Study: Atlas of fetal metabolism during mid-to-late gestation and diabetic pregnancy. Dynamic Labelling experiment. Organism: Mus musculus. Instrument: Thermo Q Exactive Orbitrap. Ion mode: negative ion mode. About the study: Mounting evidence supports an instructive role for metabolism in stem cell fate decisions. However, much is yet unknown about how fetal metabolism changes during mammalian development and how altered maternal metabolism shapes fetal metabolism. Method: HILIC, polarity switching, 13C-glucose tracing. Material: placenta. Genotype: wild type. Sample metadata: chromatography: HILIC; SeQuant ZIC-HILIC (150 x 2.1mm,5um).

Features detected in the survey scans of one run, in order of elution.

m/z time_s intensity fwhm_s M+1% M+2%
414.976 590 8.4e4 20 - -
312.890 590 7.5e4 27 - -
541.032 590 6.3e4 17 - -
138.979 590 6.1e4 20 - -
160.961 590 5.3e4 20 - -
212.954 590 4.3e4 20 - -
447.061 590 4.2e4 13 - -
515.110 590 4.2e4 17 - -
470.109 590 4.0e4 17 - -
238.909 590 3.9e4 34 - -
498.939 590 3.2e4 17 - -
362.995 590 3.1e4 24 - -
259.007 590 3.1e4 17 - -
294.880 590 2.9e4 24 - -
260.892 590 2.8e4 37 - -
501.088 590 2.7e4 13 - -
220.982 590 2.3e4 13 - -
235.912 590 2.1e4 31 - -
175.945 590 2.0e4 31 - -
318.988 590 2.0e4 27 - -
274.872 590 2.0e4 46 - -
259.012 590 1.8e4 30 - -
361.017 590 1.7e4 20 - -
344.984 590 1.7e4 17 - -
332.109 590 1.7e4 13 - -
94.982 590 1.5e4 34 - -
140.985 590 1.4e4 17 - -
176.943 590 1.4e4 17 - -
253.923 590 1.1e4 17 - -
445.014 594 2.3e5 17 - -
340.939 594 1.6e5 24 - -
244.952 594 1.5e5 20 - -
158.081 594 1.4e5 17 - -
370.977 594 1.2e5 17 - -
168.980 594 1.2e5 24 - -
166.974 594 1.1e5 20 - -
202.071 594 9.5e4 20 - -
272.883 594 9.5e4 31 - -
228.050 594 8.0e4 17 - -
349.053 594 5.6e4 27 - -
263.041 594 5.3e4 31 - -
272.044 594 3.6e4 17 - -
418.917 594 3.3e4 17 - -
750.116 594 2.8e4 20 - -
265.972 594 2.8e4 13 - -
284.910 594 2.8e4 20 - -
324.918 594 2.2e4 20 - -
282.961 594 2.0e4 14 - -
256.895 594 1.8e4 28 - -
331.071 594 1.7e4 38 - -
94.976 594 1.5e4 44 - -
170.100 594 1.3e4 41 - -
178.917 594 1.2e4 28 - -
742.066 597 2.0e5 17 27 -
200.985 597 1.9e5 17 - -
288.958 597 1.7e5 20 - -
366.936 597 1.6e5 20 - -
827.265 597 1.5e5 20 34 -
154.946 597 1.5e5 37 - -
201.135 597 1.3e5 17 - -
274.140 597 1.3e5 17 - -
254.033 597 7.3e4 24 - -
195.905 597 6.1e4 31 - -
306.907 597 4.9e4 17 - -
232.924 597 4.7e4 41 - -
302.146 597 4.5e4 14 - -
365.939 597 4.5e4 17 - -
444.913 597 4.1e4 14 - -
287.962 597 4.0e4 17 - -
304.918 597 3.9e4 17 - -
297.070 597 3.9e4 14 - -
392.076 597 3.9e4 17 - -
318.093 597 3.9e4 20 - -
286.012 597 3.8e4 44 - -
620.018 597 3.8e4 17 - -
764.048 597 3.5e4 14 - -
309.506 597 3.4e4 17 - -
154.974 597 3.4e4 17 - -
229.951 597 3.2e4 14 - -
149.008 597 3.1e4 20 - -
117.927 597 2.3e4 21 - -
925.241 597 2.3e4 27 - -
192.910 597 2.2e4 21 - -
273.882 597 2.0e4 21 - -
564.062 597 2.0e4 14 - -
196.902 597 1.8e4 14 - -
132.866 597 1.7e4 34 - -
372.970 597 1.5e4 28 - -
311.168 597 1.5e4 40 - -
125.899 597 1.5e4 33 - -
155.945 597 1.5e4 34 - -
295.966 597 1.4e4 20 - -
184.060 597 1.3e4 18 - -
285.072 601 2.0e5 21 13 -
172.957 601 2.0e5 37 - -
206.966 601 1.9e5 21 - -
209.029 601 1.7e5 41 - -
298.023 601 1.3e5 37 - -
261.072 601 7.0e4 18 - -
304.944 601 6.4e4 21 - -
228.949 601 4.9e4 21 - -
243.061 601 4.7e4 18 - -
103.002 601 4.6e4 34 - -
326.925 601 4.6e4 21 - -
118.997 601 4.4e4 41 - -
175.024 601 3.9e4 34 - -
158.943 601 3.6e4 44 - -
149.985 601 2.8e4 21 - -
269.013 601 2.7e4 24 - -
337.043 601 2.2e4 14 - -
360.868 601 2.2e4 34 - -
173.956 601 2.0e4 28 - -
307.994 601 2.0e4 31 - -
356.897 601 1.8e4 31 - -
278.920 601 1.7e4 34 - -
406.901 601 1.6e4 24 - -
167.943 601 1.6e4 31 - -
298.876 601 1.5e4 21 - -
259.920 601 1.5e4 41 - -
174.953 601 1.2e4 24 - -
390.980 604 1.6e5 28 - -
288.083 604 6.8e4 21 - -
330.022 604 5.9e4 21 - -
196.928 604 5.2e4 37 - -
224.915 604 4.2e4 41 - -
389.984 604 4.2e4 27 - -
298.913 604 3.4e4 28 - -
304.078 604 2.6e4 14 - -
215.046 604 2.0e4 34 - -
236.921 604 2.0e4 28 - -
161.992 604 1.6e4 24 - -
300.901 604 1.4e4 21 - -
198.935 604 1.4e4 21 - -
258.920 608 9.4e4 44 - -
211.995 608 9.0e4 18 - -
307.150 608 8.2e4 24 - -
281.004 608 6.6e4 41 - -
228.920 608 6.0e4 21 - -
122.966 608 5.2e4 41 - -
206.046 608 4.5e4 38 - -
136.961 608 4.5e4 44 - -
140.977 608 3.2e4 37 - -
208.946 608 3.0e4 14 - -
228.931 608 2.8e4 24 - -
233.977 608 2.7e4 14 - -
168.005 608 2.7e4 14 - -
162.959 608 2.4e4 18 - -
320.894 608 2.2e4 28 - -
199.953 608 2.1e4 24 - -
380.014 608 1.2e4 14 - -
335.901 608 1.2e4 14 - -
287.953 611 2.3e5 24 - -
289.067 611 2.1e5 17 11 -
366.926 611 2.0e5 24 19 11
271.056 611 2.0e5 17 - -
198.953 611 1.6e5 31 - -
110.969 611 1.4e5 14 - -
138.986 611 1.3e5 24 - -
236.022 611 1.2e5 17 - -
209.975 611 1.1e5 24 - -
289.948 611 1.0e5 24 25 -
338.065 611 9.5e4 21 - -
312.007 611 8.2e4 31 - -
200.964 611 7.6e4 14 - -
192.960 611 6.2e4 20 - -
365.929 611 4.7e4 17 - -
150.961 611 4.7e4 14 - -
336.897 611 4.7e4 41 - -
929.297 611 3.9e4 30 - -
280.902 611 3.8e4 34 - -
220.935 611 3.6e4 47 - -
465.981 611 3.6e4 17 - -
197.957 611 3.6e4 34 - -
188.938 611 3.2e4 41 - -
137.990 611 3.1e4 20 - -
444.902 611 2.8e4 14 - -
216.933 611 2.8e4 14 - -
114.983 611 2.7e4 17 - -
485.197 611 2.6e4 17 - -
204.912 611 2.6e4 34 - -
194.939 611 2.5e4 38 - -
257.924 611 2.5e4 37 - -
134.972 611 2.4e4 31 - -
211.971 611 2.1e4 14 - -
186.964 611 2.0e4 14 - -
226.038 615 1.1e5 34 - -
205.034 615 8.1e4 27 - -
348.915 615 7.2e4 20 - -
290.946 615 5.8e4 24 - -
610.055 615 5.1e4 13 - -
166.017 615 2.8e4 54 - -
347.919 615 1.8e4 17 - -
120.975 615 1.4e4 14 - -
158.933 618 1.3e5 16 - -
204.998 618 1.1e5 27 - -
216.918 618 1.1e5 16 - -
208.936 618 1.1e5 10 - -
96.963 618 8.4e4 16 - -
356.989 618 8.1e4 17 - -
260.872 618 6.2e4 16 - -
